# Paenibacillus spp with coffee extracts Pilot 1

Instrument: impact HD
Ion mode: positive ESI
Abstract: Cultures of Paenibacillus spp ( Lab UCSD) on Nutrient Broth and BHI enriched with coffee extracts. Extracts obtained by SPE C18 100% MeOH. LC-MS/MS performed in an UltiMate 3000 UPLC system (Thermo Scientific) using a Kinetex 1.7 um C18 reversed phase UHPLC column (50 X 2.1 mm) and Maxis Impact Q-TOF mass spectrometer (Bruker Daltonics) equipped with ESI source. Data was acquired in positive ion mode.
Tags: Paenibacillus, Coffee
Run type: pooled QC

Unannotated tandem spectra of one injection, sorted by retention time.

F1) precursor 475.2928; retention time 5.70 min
(104.9577, 5)
(128.9197, 2)
(147.0884, 5)
(172.9549, 3)
(186.9717, 4)
(251.0295, 100)
(252.0307, 11)
(253.0322, 3)
(269.0451, 2)
(307.0961, 69)
(308.0996, 22)
(363.1606, 59)
(364.1657, 15)
(419.2262, 4)

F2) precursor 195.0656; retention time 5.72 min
(69.0041, 3)
(83.0233, 10)
(98.0245, 3)
(109.0068, 6)
(110.0388, 26)
(111.0230, 2)
(123.0123, 23)
(138.0375, 100)
(139.0401, 3)
(154.0482, 3)
(195.0651, 23)

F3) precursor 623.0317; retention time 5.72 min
(269.9245, 4)
(287.9329, 5)
(289.9299, 6)
(290.9129, 5)
(291.9235, 5)
(329.9469, 5)
(331.9433, 13)
(333.9376, 6)
(351.9508, 9)
(353.9436, 5)
(393.9639, 25)
(395.9600, 5)
(413.9695, 16)
(415.9656, 12)
(455.9824, 22)
(457.9778, 6)
(475.9900, 21)
(477.9848, 39)
(540.0040, 100)
(541.0066, 8)
(558.0158, 33)
(623.0308, 74)

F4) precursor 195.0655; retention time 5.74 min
(69.0046, 3)
(83.0230, 9)
(109.0070, 4)
(110.0386, 17)
(123.0116, 15)
(138.0374, 100)
(139.0404, 4)
(154.0480, 2)
(195.0659, 19)

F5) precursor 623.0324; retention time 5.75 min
(269.9214, 6)
(274.9170, 4)
(287.9359, 4)
(289.9299, 7)
(290.9143, 5)
(329.9459, 5)
(331.9417, 13)
(351.9495, 10)
(353.9473, 5)
(393.9629, 21)
(395.9578, 5)
(413.9715, 14)
(415.9641, 13)
(455.9830, 21)
(457.9767, 6)
(475.9896, 21)
(477.9845, 32)
(478.9813, 4)
(540.0040, 100)
(541.0069, 11)
(558.0148, 30)
(623.0311, 84)

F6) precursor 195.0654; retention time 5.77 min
(83.0239, 6)
(98.0254, 3)
(109.0083, 3)
(110.0389, 32)
(111.0232, 3)
(123.0128, 16)
(124.0806, 2)
(138.0375, 100)
(139.0414, 7)
(154.0457, 4)
(195.0653, 22)

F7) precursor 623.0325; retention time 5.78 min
(125.9618, 5)
(269.9211, 5)
(289.9289, 7)
(290.9134, 6)
(291.9238, 5)
(329.9463, 5)
(331.9412, 14)
(351.9478, 7)
(353.9449, 4)
(393.9622, 22)
(395.9586, 5)
(413.9691, 14)
(415.9656, 14)
(455.9814, 22)
(457.9770, 6)
(475.9883, 23)
(477.9853, 42)
(540.0031, 100)
(541.0053, 9)
(558.0141, 36)
(559.0190, 4)
(623.0312, 78)

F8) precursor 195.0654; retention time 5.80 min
(69.0063, 3)
(83.0237, 8)
(98.0254, 5)
(109.0068, 4)
(110.0385, 33)
(123.0119, 18)
(138.0378, 100)
(139.0403, 3)
(154.0466, 3)
(195.0658, 26)

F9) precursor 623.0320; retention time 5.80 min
(269.9219, 5)
(289.9274, 9)
(290.9128, 5)
(291.9241, 6)
(329.9479, 4)
(331.9417, 14)
(333.9391, 4)
(351.9509, 8)
(353.9459, 4)
(391.9659, 5)
(393.9626, 22)
(395.9592, 4)
(413.9688, 13)
(415.9659, 16)
(455.9817, 20)
(457.9757, 7)
(475.9893, 23)
(477.9846, 37)
(540.0038, 100)
(541.0053, 9)
(558.0140, 30)
(623.0313, 80)

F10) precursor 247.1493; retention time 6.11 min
(65.9942, 6)
(107.0267, 6)
(120.0500, 8)
(124.0561, 100)
(125.0568, 5)
(148.0593, 28)
(154.0471, 8)
(165.0868, 12)

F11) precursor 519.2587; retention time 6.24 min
(123.0872, 21)
(188.9489, 4)
(301.1949, 5)
(378.3289, 8)
(380.3453, 5)
(444.3733, 14)
(445.3860, 5)
(446.4026, 8)
(516.3884, 9)
(517.3849, 6)
(517.4720, 13)
(519.2580, 100)

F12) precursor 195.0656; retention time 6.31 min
(69.0048, 2)
(83.0232, 15)
(98.0266, 6)
(109.0076, 2)
(110.0389, 21)
(111.0237, 3)
(123.0116, 27)
(138.0375, 100)
(139.0415, 5)
(195.0654, 23)

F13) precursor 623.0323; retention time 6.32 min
(269.9205, 5)
(287.9342, 6)
(289.9268, 9)
(290.9108, 4)
(291.9259, 5)
(331.9422, 14)
(349.9550, 5)
(351.9478, 11)
(352.9330, 5)
(393.9627, 20)
(395.9584, 6)
(413.9704, 13)
(415.9675, 15)
(416.9520, 5)
(455.9797, 23)
(457.9761, 7)
(475.9905, 20)
(477.9861, 41)
(540.0035, 100)
(541.0085, 9)
(558.0143, 33)
(623.0315, 75)

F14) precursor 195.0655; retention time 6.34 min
(69.0043, 3)
(70.0254, 4)
(81.0073, 2)
(83.0227, 5)
(98.0247, 3)
(109.0080, 6)
(110.0391, 34)
(111.0231, 4)
(111.0404, 3)
(123.0124, 12)
(138.0374, 100)
(139.0419, 4)
(154.0453, 2)
(195.0659, 18)

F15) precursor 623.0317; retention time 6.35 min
(269.9227, 6)
(287.9340, 6)
(289.9291, 9)
(311.9364, 5)
(329.9477, 6)
(331.9420, 16)
(351.9508, 9)
(353.9460, 5)
(371.9592, 4)
(393.9642, 27)
(413.9694, 15)
(415.9676, 14)
(455.9818, 20)
(457.9796, 7)
(475.9886, 24)
(477.9842, 39)
(478.9836, 5)
(540.0029, 100)
(541.0057, 7)
(558.0160, 30)
(559.0206, 4)
(623.0316, 80)

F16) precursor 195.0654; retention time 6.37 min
(69.0058, 4)
(70.0245, 3)
(83.0244, 7)
(98.0257, 3)
(109.0071, 8)
(110.0388, 31)
(123.0115, 20)
(124.0774, 2)
(138.0376, 100)
(139.0389, 4)
(154.0486, 3)
(195.0655, 25)

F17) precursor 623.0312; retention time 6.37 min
(269.9214, 7)
(287.9347, 5)
(289.9289, 8)
(290.9121, 5)
(329.9480, 5)
(331.9437, 14)
(333.9369, 5)
(351.9505, 8)
(352.9390, 5)
(353.9482, 6)
(373.9539, 6)
(393.9624, 26)
(413.9701, 13)
(415.9658, 20)
(455.9811, 18)
(457.9786, 8)
(475.9892, 21)
(477.9844, 36)
(540.0041, 100)
(541.0067, 8)
(558.0139, 34)
(623.0302, 74)

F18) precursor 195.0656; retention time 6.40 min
(69.0044, 3)
(83.0230, 15)
(97.0052, 2)
(98.0253, 2)
(109.0090, 3)
(110.0388, 32)
(123.0126, 11)
(124.0161, 3)
(124.0824, 3)
(138.0373, 100)
(139.0404, 2)
(151.0705, 2)
(195.0657, 25)

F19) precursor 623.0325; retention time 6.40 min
(125.9617, 5)
(269.9220, 5)
(287.9320, 5)
(289.9276, 9)
(290.9124, 5)
(291.9232, 5)
(329.9462, 5)
(331.9427, 12)
(351.9483, 9)
(353.9448, 6)
(393.9615, 21)
(395.9582, 5)
(413.9698, 17)
(415.9654, 14)
(455.9818, 22)
(457.9822, 7)
(475.9884, 19)
(477.9846, 40)
(540.0034, 100)
(541.0079, 9)
(558.0124, 33)
(623.0323, 77)

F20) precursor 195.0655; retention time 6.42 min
(69.0048, 2)
(83.0227, 7)
(98.0255, 4)
(109.0067, 3)
(110.0392, 25)
(123.0115, 15)
(138.0374, 100)
(139.0441, 4)
(154.0466, 6)
(195.0648, 23)

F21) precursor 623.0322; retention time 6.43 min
(269.9211, 5)
(287.9330, 6)
(289.9277, 8)
(290.9135, 7)
(291.9236, 5)
(331.9424, 12)
(351.9515, 11)
(353.9472, 6)
(373.9557, 7)
(391.9673, 6)
(393.9618, 28)
(413.9698, 15)
(415.9640, 14)
(455.9825, 23)
(475.9899, 24)
(477.9830, 43)
(478.9817, 5)
(494.0029, 5)
(540.0027, 100)
(541.0052, 11)
(558.0143, 32)
(623.0308, 83)

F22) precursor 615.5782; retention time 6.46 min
(104.9581, 12)
(176.0412, 5)
(184.8653, 7)
(188.9445, 5)
(214.9472, 11)
(228.9665, 6)
(415.9656, 5)
(497.2777, 5)
(540.0094, 21)
(558.0247, 7)
(613.3383, 9)
(615.5804, 100)

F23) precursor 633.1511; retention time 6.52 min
(156.9698, 4)
(184.8706, 6)
(200.9319, 5)
(214.9473, 11)
(228.9643, 11)
(254.9642, 5)
(299.0450, 6)
(355.0596, 4)
(357.0617, 8)
(633.1487, 100)

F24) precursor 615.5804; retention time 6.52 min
(90.9399, 6)
(176.0440, 6)
(186.9726, 5)
(214.9462, 5)
(228.9635, 8)
(299.0504, 4)
(329.2282, 10)
(355.0672, 4)
(356.0624, 7)
(357.0609, 4)
(393.9659, 5)
(415.9606, 4)
(455.9814, 4)
(475.9914, 12)
(477.9814, 15)
(539.9980, 21)
(558.0166, 4)
(613.2947, 5)
(615.5795, 100)

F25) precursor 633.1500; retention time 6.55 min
(186.9691, 5)
(200.9341, 4)
(214.9453, 8)
(228.9636, 6)
(254.9658, 4)
(299.0457, 5)
(329.2314, 48)
(330.2355, 6)
(356.0524, 7)
(633.1473, 100)

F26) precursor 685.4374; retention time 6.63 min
(104.9585, 1)
(163.9832, 3)
(329.2359, 2)
(401.2005, 1)
(519.2608, 2)
(520.2598, 2)
(523.4644, 3)
(524.4694, 1)
(545.4548, 2)
(598.8984, 1)
(643.4310, 1)
(683.4495, 1)
(685.4370, 100)

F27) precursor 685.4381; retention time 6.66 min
(104.9593, 2)
(120.9346, 1)
(128.9233, 1)
(163.9837, 4)
(176.0432, 1)
(190.8975, 1)
(214.9439, 3)
(230.9196, 1)
(329.2289, 2)
(519.2554, 4)
(523.4684, 3)
(524.4725, 1)
(545.4475, 2)
(643.4299, 3)
(683.4474, 2)
(685.4365, 100)

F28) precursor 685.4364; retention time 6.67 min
(120.9333, 1)
(163.9808, 3)
(172.9567, 1)
(186.9728, 1)
(188.9438, 1)
(228.9637, 1)
(455.2820, 1)
(519.2597, 3)
(523.4683, 4)
(545.4583, 1)
(598.3915, 1)
(643.4232, 2)
(685.4364, 100)

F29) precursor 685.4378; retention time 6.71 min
(120.9352, 1)
(163.9836, 4)
(188.9462, 2)
(200.9289, 2)
(228.9622, 2)
(413.2677, 1)
(519.2598, 4)
(520.2628, 1)
(523.4801, 3)
(524.4859, 1)
(545.4523, 1)
(683.6030, 1)
(685.4379, 100)

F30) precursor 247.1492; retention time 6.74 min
(80.9111, 4)
(107.0273, 13)
(120.0497, 4)
(124.0560, 100)
(125.0581, 3)
(148.0589, 28)
(154.0471, 4)
(165.0877, 7)

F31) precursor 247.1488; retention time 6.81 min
(65.9929, 4)
(107.0260, 4)
(120.0481, 3)
(124.0566, 100)
(125.0611, 8)
(148.0591, 28)
(154.0479, 3)
(165.0875, 13)

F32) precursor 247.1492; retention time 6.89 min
(80.9098, 3)
(83.0242, 6)
(107.0282, 12)
(124.0573, 100)
(148.0592, 17)
(149.0558, 3)
(165.0854, 6)

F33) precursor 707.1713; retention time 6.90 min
(104.9570, 3)
(172.9518, 2)
(186.9742, 4)
(200.9309, 4)
(214.9495, 4)
(228.9664, 7)
(254.9693, 5)
(356.0665, 3)
(428.2049, 3)
(495.2696, 4)
(551.3246, 7)
(607.3925, 3)
(707.1715, 100)

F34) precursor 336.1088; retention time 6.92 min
(90.9395, 11)
(104.9594, 100)
(172.9509, 6)
(184.8673, 10)
(185.8663, 5)
(186.9696, 8)
(254.9615, 6)
(268.9825, 7)
(336.1092, 73)

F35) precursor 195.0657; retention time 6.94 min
(83.0248, 6)
(109.0077, 4)
(110.0383, 25)
(123.0124, 19)
(138.0378, 100)
(139.0407, 5)
(195.0635, 19)

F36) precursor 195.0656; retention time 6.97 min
(69.0048, 3)
(81.0071, 3)
(83.0228, 8)
(98.0241, 3)
(109.0062, 5)
(110.0388, 41)
(111.0419, 4)
(123.0119, 22)
(124.0826, 3)
(138.0378, 100)
(139.0385, 5)
(195.0663, 23)

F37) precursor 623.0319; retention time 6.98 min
(214.9470, 6)
(228.9669, 5)
(254.9645, 8)
(269.9210, 6)
(287.9328, 5)
(288.9156, 5)
(290.9138, 7)
(331.9427, 13)
(333.9394, 8)
(349.9550, 5)
(351.9503, 10)
(353.9445, 6)
(393.9629, 23)
(413.9677, 16)
(415.9651, 12)
(455.9821, 24)
(475.9917, 16)
(477.9825, 32)
(540.0030, 100)
(541.0052, 10)
(558.0143, 23)
(623.0322, 61)

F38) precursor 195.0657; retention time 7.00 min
(83.0246, 9)
(109.0104, 3)
(110.0383, 20)
(123.0122, 13)
(128.0762, 2)
(138.0371, 100)
(139.0399, 2)
(195.0658, 15)

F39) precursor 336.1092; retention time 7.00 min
(90.9407, 11)
(104.9594, 100)
(172.9552, 9)
(184.8645, 17)
(185.8613, 6)
(186.9720, 17)
(308.0732, 5)
(336.1080, 93)

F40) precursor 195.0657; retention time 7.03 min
(83.0230, 6)
(109.0083, 6)
(110.0386, 30)
(111.0220, 3)
(123.0127, 13)
(138.0371, 100)
(139.0374, 4)
(195.0653, 27)

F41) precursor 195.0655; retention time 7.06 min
(83.0235, 13)
(98.0277, 5)
(109.0063, 13)
(110.0393, 37)
(111.0406, 4)
(123.0117, 16)
(138.0377, 100)
(139.0408, 6)
(151.0739, 6)
(195.0655, 26)

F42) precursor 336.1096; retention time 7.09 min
(104.9592, 100)
(172.9565, 5)
(184.8669, 6)
(186.9734, 18)
(254.9697, 5)
(308.0722, 5)
(336.1088, 46)

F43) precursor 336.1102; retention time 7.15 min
(90.9415, 7)
(104.9592, 100)
(184.8673, 13)
(184.9541, 5)
(186.9709, 20)
(189.0267, 6)
(254.9681, 6)
(336.1096, 45)

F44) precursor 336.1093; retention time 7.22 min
(90.9406, 9)
(104.9588, 100)
(172.9558, 8)
(176.0409, 7)
(184.8660, 9)
(186.9718, 12)
(254.9609, 6)
(308.0769, 6)
(336.1094, 34)

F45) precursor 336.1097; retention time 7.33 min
(90.9414, 7)
(104.9585, 100)
(107.9346, 7)
(175.0118, 6)
(184.8678, 6)
(186.9709, 19)
(254.9619, 8)
(308.0747, 6)
(336.1080, 67)

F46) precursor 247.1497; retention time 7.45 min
(83.0228, 4)
(107.0276, 11)
(124.0564, 100)
(125.0591, 9)
(148.0599, 34)
(165.0874, 11)
(189.0909, 4)

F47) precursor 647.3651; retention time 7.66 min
(90.9408, 2)
(104.9597, 6)
(166.9803, 2)
(172.9559, 6)
(176.0418, 3)
(186.9727, 3)
(200.9275, 2)
(214.9451, 4)
(228.9670, 3)
(244.1092, 2)
(254.9622, 3)
(519.2540, 3)
(645.3508, 4)
(645.5686, 2)
(645.6136, 2)
(647.3642, 100)

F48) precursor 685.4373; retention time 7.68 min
(172.9556, 1)
(186.9720, 1)
(519.2584, 1)
(647.3638, 3)
(648.3622, 1)
(685.4370, 100)

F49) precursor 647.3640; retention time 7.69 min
(90.9404, 1)
(104.9587, 2)
(128.9244, 1)
(158.9370, 1)
(172.9536, 4)
(176.0416, 1)
(176.9902, 2)
(186.9707, 4)
(210.0283, 2)
(214.9464, 2)
(221.9570, 1)
(228.9641, 3)
(240.9517, 2)
(244.1103, 1)
(254.9635, 1)
(276.9655, 1)
(499.3626, 1)
(588.5189, 1)
(644.5569, 1)
(645.4938, 2)
(645.5726, 1)
(647.3645, 100)

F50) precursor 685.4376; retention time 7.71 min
(104.9587, 1)
(172.9563, 1)
(176.0410, 1)
(254.9634, 1)
(519.2562, 2)
(520.2650, 1)
(647.3642, 7)
(648.3648, 2)
(685.4368, 100)

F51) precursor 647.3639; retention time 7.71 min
(64.9367, 1)
(90.9406, 1)
(104.9606, 2)
(158.9376, 1)
(172.9548, 3)
(176.9891, 1)
(186.9723, 2)
(214.9467, 2)
(228.9608, 1)
(231.0450, 1)
(240.9517, 1)
(254.9660, 2)
(268.9810, 1)
(499.3636, 1)
(567.4777, 1)
(644.6191, 1)
(645.4815, 1)
(647.3643, 100)

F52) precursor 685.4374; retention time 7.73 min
(104.9588, 1)
(172.9532, 1)
(214.9480, 1)
(240.9523, 1)
(519.2541, 1)
(520.2574, 1)
(647.3644, 5)
(648.3683, 1)
(685.4373, 100)

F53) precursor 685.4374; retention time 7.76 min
(90.9392, 1)
(104.9586, 1)
(172.9524, 1)
(519.2572, 1)
(647.3655, 6)
(648.3676, 2)
(683.3420, 1)
(685.4368, 100)

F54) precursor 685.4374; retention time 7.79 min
(172.9546, 1)
(186.9731, 1)
(214.9458, 1)
(519.2647, 1)
(647.3670, 4)
(648.3680, 1)
(683.4362, 1)
(685.4375, 100)

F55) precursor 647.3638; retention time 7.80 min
(64.9358, 3)
(90.9404, 3)
(104.9586, 5)
(158.9394, 3)
(160.9934, 2)
(172.9546, 6)
(186.9718, 7)
(214.9475, 5)
(228.9633, 6)
(240.9485, 4)
(254.9677, 6)
(519.2634, 2)
(608.4163, 14)
(609.4246, 4)
(644.5167, 2)
(644.6109, 4)
(644.8533, 2)
(645.3770, 2)
(645.5110, 3)
(647.3635, 100)

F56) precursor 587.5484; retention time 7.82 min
(104.9599, 3)
(107.9339, 1)
(134.9718, 1)
(172.9559, 2)
(176.0436, 3)
(176.9900, 2)
(181.0578, 1)
(186.9730, 4)
(223.0743, 1)
(240.9459, 1)
(268.9797, 1)
(497.2834, 1)
(519.2578, 36)
(520.2634, 14)
(521.2700, 2)
(554.3754, 1)
(585.3455, 1)
(585.3900, 1)
(585.4425, 2)
(585.5328, 3)
(587.5468, 100)

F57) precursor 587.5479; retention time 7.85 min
(64.9394, 1)
(104.9576, 2)
(107.9343, 1)
(148.8992, 1)
(162.9729, 1)
(172.9548, 3)
(175.0114, 2)
(176.0424, 1)
(186.9717, 2)
(196.9697, 1)
(200.9316, 2)
(214.9451, 2)
(217.0621, 1)
(247.0764, 1)
(497.2788, 1)
(519.2092, 2)
(519.2576, 31)
(520.2624, 11)
(521.2716, 3)
(585.4426, 3)
(585.5307, 2)
(587.5470, 100)

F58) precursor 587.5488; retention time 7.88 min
(90.9426, 2)
(104.9592, 2)
(132.9574, 1)
(148.8979, 1)
(172.9562, 3)
(175.0107, 1)
(176.0416, 2)
(176.9878, 2)
(181.0612, 1)
(186.9731, 4)
(191.0072, 2)
(214.9459, 2)
(254.9736, 1)
(437.1914, 1)
(474.3043, 1)
(497.2864, 1)
(519.2571, 28)
(520.2619, 13)
(521.2718, 3)
(585.4507, 3)
(585.5234, 4)
(587.5479, 100)

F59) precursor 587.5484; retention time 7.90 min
(90.9413, 2)
(104.9595, 4)
(172.9552, 3)
(175.0091, 2)
(176.0444, 2)
(186.9712, 2)
(222.9610, 1)
(228.9645, 1)
(233.0221, 1)
(268.9817, 1)
(474.3055, 1)
(519.2582, 29)
(520.2605, 10)
(521.2645, 2)
(584.3424, 1)
(585.3988, 1)
(585.4481, 4)
(585.4973, 2)
(585.5338, 2)
(587.5485, 100)

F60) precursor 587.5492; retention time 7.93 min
(90.9416, 1)
(104.9582, 4)
(158.9393, 1)
(172.9563, 4)
(176.9898, 3)
(186.9728, 3)
(196.9706, 1)
(200.9304, 2)
(233.0536, 1)
(254.9668, 2)
(514.4681, 1)
(519.2588, 37)
(520.2620, 12)
(521.2559, 2)
(584.4821, 1)
(585.4488, 7)
(585.5308, 5)
(587.5487, 100)

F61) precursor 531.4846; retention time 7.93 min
(104.9587, 7)
(123.0870, 7)
(148.9554, 2)
(158.9397, 3)
(162.9729, 3)
(166.9845, 2)
(172.9548, 2)
(175.0096, 3)
(176.0454, 2)
(184.8654, 3)
(186.9737, 6)
(228.9631, 3)
(233.0934, 2)
(299.1079, 2)
(301.2020, 2)
(315.1748, 5)
(392.3451, 2)
(458.3967, 11)
(459.3925, 3)
(460.4045, 2)
(529.2941, 3)
(531.4841, 100)

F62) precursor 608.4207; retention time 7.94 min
(90.9407, 7)
(104.9593, 10)
(172.9572, 7)
(172.9935, 3)
(175.0137, 4)
(176.0411, 4)
(176.9896, 3)
(186.9736, 19)
(196.9713, 3)
(214.9468, 4)
(240.9481, 4)
(254.9644, 6)
(585.5145, 3)
(605.4262, 8)
(605.5475, 3)
(606.3917, 3)
(608.4205, 100)

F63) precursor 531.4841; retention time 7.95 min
(64.9364, 4)
(90.9434, 3)
(104.9608, 12)
(123.0862, 4)
(160.9923, 5)
(162.9704, 4)
(166.9835, 4)
(175.0086, 6)
(176.0424, 14)
(176.9913, 6)
(186.9726, 7)
(228.9648, 3)
(254.9709, 4)
(301.2023, 4)
(315.1758, 4)
(392.3409, 7)
(458.3891, 12)
(459.4004, 5)
(460.4031, 4)
(529.3770, 3)
(531.4829, 100)
